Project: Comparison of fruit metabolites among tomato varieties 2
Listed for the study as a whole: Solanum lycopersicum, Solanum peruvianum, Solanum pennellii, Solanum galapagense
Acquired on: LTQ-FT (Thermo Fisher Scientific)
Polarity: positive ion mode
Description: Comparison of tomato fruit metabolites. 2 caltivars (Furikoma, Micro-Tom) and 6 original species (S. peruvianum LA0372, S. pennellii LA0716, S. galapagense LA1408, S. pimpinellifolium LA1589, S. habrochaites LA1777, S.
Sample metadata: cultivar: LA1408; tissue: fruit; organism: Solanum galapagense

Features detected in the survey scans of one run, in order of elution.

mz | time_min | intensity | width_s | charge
253.086 | 34.63 | 6.7e5 | 6 | -
253.086 | 34.66 | 3.9e5 | 14 | -
379.038 | 34.69 | 8.1e4 | 19 | 1
380.033 | 34.74 | 1.6e5 | 7 | 1
235.180 | 34.77 | 5.1e5 | 21 | 1
380.032 | 34.93 | 1.7e5 | 26 | -
235.180 | 34.99 | 5.2e5 | 14 | -
235.181 | 35.11 | 4.9e5 | 9 | -
376.038 | 35.13 | 5.6e5 | 67 | 1
235.180 | 35.16 | 5.2e5 | 13 | -
379.039 | 35.29 | 8.4e4 | 22 | -
235.181 | 35.48 | 5.0e5 | 12 | 1
376.039 | 35.51 | 5.2e5 | 8 | 1
235.180 | 35.79 | 5.6e5 | 43 | 1
376.038 | 35.83 | 5.7e5 | 49 | 1
380.033 | 35.86 | 1.8e5 | 372 | 1
376.039 | 35.89 | 5.5e5 | 7 | 1
540.613 | 35.89 | 1.3e5 | 862 | -
518.325 | 35.95 | 8.8e4 | 11 | 1
235.181 | 35.98 | 4.8e5 | 13 | -
376.038 | 36.07 | 5.2e5 | 6 | -
235.180 | 36.07 | 5.1e5 | 13 | -
377.042 | 36.22 | 8.6e4 | 28 | -
235.180 | 36.25 | 5.2e5 | 18 | -
329.005 | 36.25 | 1.2e5 | 15 | -
327.008 | 36.25 | 1.2e5 | 11 | -
378.036 | 36.30 | 5.3e5 | 8 | -
376.038 | 36.41 | 5.6e5 | 46 | 1
379.039 | 36.41 | 8.3e4 | 31 | 1
376.039 | 36.47 | 5.4e5 | 7 | 1
376.040 | 36.62 | 5.0e5 | 7 | 1
235.180 | 36.74 | 5.4e5 | 33 | 1
378.035 | 36.77 | 5.6e5 | 20 | -
235.181 | 36.93 | 5.1e5 | 8 | -
378.036 | 37.08 | 5.5e5 | 12 | -
478.293 | 37.11 | 3.6e5 | 12 | 1
376.038 | 37.22 | 6.1e5 | 55 | 1
235.181 | 37.22 | 5.8e5 | 24 | 1
284.331 | 37.36 | 3.4e5 | 8 | 1
378.036 | 37.53 | 5.8e5 | 14 | -
235.181 | 37.66 | 5.1e5 | 7 | 1
379.039 | 37.69 | 8.7e4 | 20 | 1
235.181 | 37.72 | 5.9e5 | 39 | 1
377.042 | 37.72 | 8.6e4 | 34 | -
478.293 | 37.82 | 3.3e5 | 12 | 1
378.035 | 37.96 | 5.5e5 | 22 | -
846.444 | 38.02 | 1.2e5 | 8 | 1
378.036 | 38.05 | 4.8e5 | 7 | -
415.212 | 38.05 | 3.9e5 | 12 | 1
432.239 | 38.05 | 1.6e5 | 12 | 1
1023.487 | 38.05 | 1.5e5 | 15 | 1
790.244 | 38.05 | 1.1e5 | 14 | 1
235.181 | 38.16 | 5.2e5 | 11 | 1
377.042 | 38.28 | 8.1e4 | 16 | -
378.035 | 38.34 | 6.0e5 | 14 | 1
235.181 | 38.52 | 5.8e5 | 42 | 1
235.181 | 38.64 | 5.4e5 | 7 | -
378.035 | 38.69 | 5.7e5 | 17 | -
520.340 | 38.79 | 7.2e5 | 14 | 1
524.372 | 38.82 | 1.0e5 | 32 | -
235.181 | 38.92 | 5.0e5 | 6 | 1
378.035 | 39.00 | 6.0e5 | 50 | -
377.042 | 39.00 | 8.4e4 | 17 | -
235.181 | 39.14 | 5.8e5 | 31 | -
376.038 | 39.20 | 5.8e5 | 128 | -
235.181 | 39.23 | 5.5e5 | 7 | 1
433.259 | 39.23 | 1.4e5 | 16 | 1
378.036 | 39.37 | 5.4e5 | 12 | -
778.541 | 39.37 | 9.7e4 | 182 | -
377.042 | 39.37 | 8.5e4 | 24 | -
377.042 | 39.57 | 9.3e4 | 23 | -
346.093 | 39.60 | 1.6e5 | 11 | 1
520.340 | 39.65 | 7.1e5 | 14 | 1
520.332 | 39.65 | 9.4e4 | 14 | 1
235.181 | 39.77 | 5.6e5 | 6 | 1
378.035 | 39.85 | 6.2e5 | 25 | -
235.181 | 39.88 | 6.2e5 | 66 | 1
454.293 | 39.93 | 4.8e5 | 11 | 1
311.222 | 40.03 | 2.9e5 | 9 | 1
378.035 | 40.09 | 6.0e5 | 40 | -
758.570 | 40.23 | 5.4e5 | 519 | -
377.042 | 40.26 | 8.5e4 | 22 | -
378.036 | 40.29 | 5.6e5 | 7 | -
759.574 | 40.35 | 2.3e5 | 507 | 1
379.039 | 40.41 | 8.2e4 | 16 | 1
376.038 | 40.47 | 6.0e5 | 48 | 1
235.181 | 40.59 | 6.0e5 | 16 | -
236.184 | 40.91 | 8.8e4 | 48 | 1
540.947 | 40.97 | 9.8e4 | 539 | -
311.222 | 41.12 | 1.4e5 | 7 | 1
380.033 | 41.15 | 1.4e5 | 11 | -
235.181 | 41.21 | 6.6e5 | 98 | -
379.039 | 41.21 | 9.0e4 | 84 | -
293.211 | 41.43 | 9.0e4 | 10 | 1
377.042 | 41.56 | 9.2e4 | 65 | -
236.184 | 41.56 | 9.0e4 | 24 | -
378.036 | 41.65 | 5.4e5 | 7 | -
235.181 | 41.79 | 5.7e5 | 7 | -
378.036 | 41.91 | 6.1e5 | 7 | 1
377.042 | 41.91 | 1.0e5 | 56 | -
236.184 | 41.93 | 9.8e4 | 44 | -
378.035 | 41.96 | 6.3e5 | 84 | 1
557.458 | 41.96 | 1.2e5 | 10 | 1
379.039 | 41.96 | 8.4e4 | 13 | -
378.035 | 42.25 | 6.1e5 | 51 | 1
235.181 | 42.28 | 6.1e5 | 7 | -
311.222 | 42.28 | 9.5e4 | 9 | 1
235.181 | 42.37 | 6.5e5 | 43 | -
235.181 | 42.49 | 6.0e5 | 7 | -
235.181 | 42.64 | 6.6e5 | 7 | 1
236.184 | 42.64 | 8.5e4 | 18 | -
236.184 | 42.86 | 9.3e4 | 44 | -
377.042 | 42.86 | 8.6e4 | 31 | -
235.181 | 42.94 | 6.4e5 | 6 | -
496.340 | 42.94 | 5.7e5 | 19 | 1
235.181 | 43.10 | 6.7e5 | 29 | -
380.034 | 43.25 | 1.6e5 | 14 | -
522.357 | 43.28 | 1.6e5 | 16 | 1
938.597 | 43.49 | 1.9e5 | 50 | -
776.542 | 43.52 | 2.2e5 | 48 | 1
954.620 | 43.52 | 1.8e5 | 57 | -
613.484 | 43.55 | 5.4e5 | 48 | 1
937.593 | 43.58 | 3.6e5 | 48 | -
775.538 | 43.61 | 4.9e5 | 50 | -
296.230 | 43.61 | 8.5e4 | 7 | -
295.227 | 43.64 | 5.0e5 | 11 | 1
236.184 | 43.64 | 9.1e4 | 20 | -
955.623 | 43.64 | 8.9e4 | 55 | 1
378.035 | 43.72 | 6.7e5 | 157 | -
377.042 | 43.78 | 1.0e5 | 137 | -
379.039 | 43.82 | 9.8e4 | 162 | -
235.181 | 43.99 | 7.0e5 | 48 | -
380.034 | 44.05 | 1.7e5 | 9 | -
236.184 | 44.09 | 9.1e4 | 45 | -
235.181 | 44.21 | 6.7e5 | 57 | 1
380.034 | 44.36 | 1.6e5 | 7 | -
380.034 | 44.60 | 1.7e5 | 11 | -
236.184 | 44.89 | 9.0e4 | 13 | -
236.184 | 45.23 | 1.1e5 | 153 | -
235.181 | 45.32 | 6.3e5 | 10 | 1
784.587 | 45.39 | 6.1e5 | 472 | -
377.042 | 45.45 | 9.7e4 | 30 | -
378.035 | 45.51 | 6.4e5 | 24 | -
235.181 | 45.64 | 6.9e5 | 101 | -
785.592 | 45.64 | 2.8e5 | 405 | -
235.181 | 45.76 | 6.8e5 | 7 | -
377.042 | 45.94 | 8.3e4 | 29 | -
235.181 | 46.19 | 6.1e5 | 9 | 1
378.035 | 46.49 | 6.2e5 | 62 | 1
235.181 | 46.58 | 5.9e5 | 9 | 1
235.181 | 46.69 | 6.8e5 | 7 | 1
377.042 | 46.73 | 9.2e4 | 74 | -
712.539 | 46.82 | 9.3e4 | 25 | 1
235.181 | 46.85 | 6.8e5 | 22 | -
235.181 | 46.94 | 6.8e5 | 9 | -
378.035 | 46.94 | 6.3e5 | 57 | -
235.181 | 47.34 | 6.4e5 | 7 | -
235.181 | 47.42 | 6.9e5 | 72 | -
716.524 | 47.45 | 3.5e5 | 150 | 1
236.184 | 47.51 | 8.6e4 | 9 | -
479.411 | 47.79 | 2.4e5 | 12 | 1
501.393 | 47.79 | 1.2e5 | 12 | 1
496.437 | 47.79 | 1.1e5 | 14 | 1
236.184 | 47.85 | 9.4e4 | 12 | -
379.039 | 47.85 | 8.6e4 | 41 | -
377.042 | 47.91 | 8.7e4 | 57 | -
236.184 | 48.08 | 9.2e4 | 19 | -
236.184 | 48.49 | 9.1e4 | 28 | -
236.184 | 48.72 | 9.5e4 | 43 | -
380.034 | 48.75 | 1.6e5 | 9 | 1
235.181 | 48.81 | 7.1e5 | 85 | -
379.039 | 48.81 | 8.5e4 | 49 | -
377.042 | 48.84 | 9.3e4 | 55 | -
235.181 | 49.04 | 6.8e5 | 9 | -
378.035 | 49.04 | 6.3e5 | 94 | -
732.564 | 49.37 | 8.5e4 | 27 | 1
738.509 | 49.50 | 1.6e5 | 81 | 1
236.184 | 49.59 | 1.0e5 | 42 | -
236.184 | 49.65 | 9.5e4 | 7 | -
380.034 | 49.77 | 1.4e5 | 9 | -
236.184 | 49.83 | 8.8e4 | 15 | -
235.181 | 49.92 | 7.2e5 | 35 | -
377.042 | 49.92 | 9.0e4 | 58 | -
235.181 | 49.98 | 6.5e5 | 7 | -
236.184 | 50.07 | 8.4e4 | 9 | -
380.033 | 50.58 | 1.6e5 | 12 | -
235.181 | 50.74 | 6.5e5 | 8 | -
235.181 | 51.03 | 6.5e5 | 9 | 1
758.571 | 51.09 | 5.4e5 | 164 | -
380.034 | 51.13 | 1.5e5 | 9 | -
236.184 | 51.25 | 9.4e4 | 25 | -
759.576 | 51.31 | 2.4e5 | 162 | 1
236.184 | 51.69 | 8.8e4 | 21 | -
235.181 | 51.79 | 5.6e5 | 7 | 1
380.034 | 51.88 | 1.5e5 | 7 | -
777.556 | 51.91 | 8.4e4 | 33 | 1
235.181 | 51.94 | 7.0e5 | 7 | 1
380.033 | 51.97 | 2.0e5 | 92 | 1
236.184 | 51.97 | 9.6e4 | 9 | -
615.501 | 52.00 | 1.4e5 | 35 | -
